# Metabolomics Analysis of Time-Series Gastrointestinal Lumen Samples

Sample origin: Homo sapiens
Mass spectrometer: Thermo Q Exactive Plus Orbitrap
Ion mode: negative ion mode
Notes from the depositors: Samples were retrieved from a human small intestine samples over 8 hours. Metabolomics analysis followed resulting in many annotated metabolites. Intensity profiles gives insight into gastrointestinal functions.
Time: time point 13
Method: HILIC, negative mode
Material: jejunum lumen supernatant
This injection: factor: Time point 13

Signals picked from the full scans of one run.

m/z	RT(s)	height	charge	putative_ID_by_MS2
533.171	552	9.5e5	1
91.002	552	8.9e5	-
202.082	554	1.6e6	1	C7H12N3O4-
205.082	554	1.1e6	1
91.002	555	9.8e5	-
193.034	556	4.9e6	1
387.113	558	4.4e6	1
341.108	558	1.8e6	1
161.055	558	1.2e6	1
135.028	558	1.3e6	-
549.165	560	2.8e7	1
503.160	560	1.7e6	1
135.028	560	1.3e6	-
61.019	560	9.3e5	-
191.055	560	3.8e7	1
695.223	560	2.7e6	1
91.002	560	9.9e5	-
165.039	560	9.5e5	-	C5H9O6-
384.122	561	1.5e6	-
135.028	561	1.2e6	-
203.018	561	1.2e6	1
91.002	562	9.5e5	-
135.047	563	2.7e6	1
383.118	564	9.7e6	-	C14H23O12-
461.150	564	5.5e6	1	C16H29O15-
415.144	564	9.8e5	1
232.093	565	1.2e6	1	C8H14N3O5-
202.082	565	1.1e6	1
260.088	565	8.2e5	1	C9H14N3O6-
135.028	566	1.6e6	-	Threonic acid, C4H8O5 [M-H]-
549.166	567	1.0e7	1
503.160	567	2.8e6	1
273.120	567	1.7e6	1	C10H17N4O5-
96.968	569	2.0e6	-
289.032	570	1.0e6	1
232.093	571	8.2e5	1	C8H14N3O5-
191.065	571	1.4e6	1
91.002	571	8.9e5	-
188.066	572	8.0e5	1	C6H10N3O4-
218.077	573	1.1e6	1	C7H12N3O5-
549.166	574	5.7e6	1
91.002	574	9.6e5	-
180.147	576	1.3e6	1
173.103	576	1.7e7	1	C6H14N4O2 [M-H]-
154.061	576	3.4e6	1	histidine, C6H9N3O2 [M-H]-
131.081	576	1.8e6	1
159.092	576	9.1e5	1
135.028	576	8.4e5	-	Threonic acid, C4H8O5 [M-H]-
91.002	577	9.9e5	-
549.166	578	1.1e7	1
695.224	578	2.6e6	1
503.160	578	1.8e6	1
145.097	580	3.5e6	1
135.047	580	8.7e5	-
135.028	580	8.6e5	-	Threonic acid, C4H8O5 [M-H]-
383.118	586	7.8e6	1	C14H23O12-
665.213	588	8.6e5	1
711.219	588	1.4e6	1
503.160	589	1.1e6	1
91.002	589	9.3e5	-
387.113	590	2.4e6	1
533.171	590	1.4e6	1
341.108	590	1.2e6	1
711.219	593	1.4e6	1
333.058	595	1.7e6	1	C9H18O11P-
91.002	598	9.1e5	-
91.002	599	8.6e5	-
91.002	601	9.2e5	-
239.015	602	1.4e6	1	Cystine, C6H12N2O4S2 [M-H]-
96.958	603	9.5e6	-
194.926	603	8.3e5	-
307.150	604	3.1e6	1
165.039	604	3.1e6	-
355.087	604	8.0e5	1
665.213	607	2.1e6	1
158.977	607	1.1e7	1
114.987	607	8.9e5	1
272.958	607	1.5e6	1
130.982	607	1.2e6	1
158.977	612	2.8e6	-
158.977	615	1.9e6	-
165.039	617	2.4e6	1
469.202	618	9.8e5	1	C18H33N2O12-
383.118	619	1.7e6	1
91.002	619	9.2e5	-
158.977	621	9.3e5	-
195.050	621	1.0e7	1	C6H12O7 [M-H]-
165.039	621	2.2e6	-
165.039	622	1.9e6	-
91.002	625	8.8e5	-
165.039	628	1.3e6	-
174.955	629	5.1e6	1
165.039	629	1.3e6	-
91.002	630	9.0e5	-
91.002	649	8.2e5	-
91.002	653	8.3e5	-
91.002	664	8.1e5	-
91.002	675	7.9e5	-
91.002	681	8.0e5	-
91.002	692	8.2e5	-
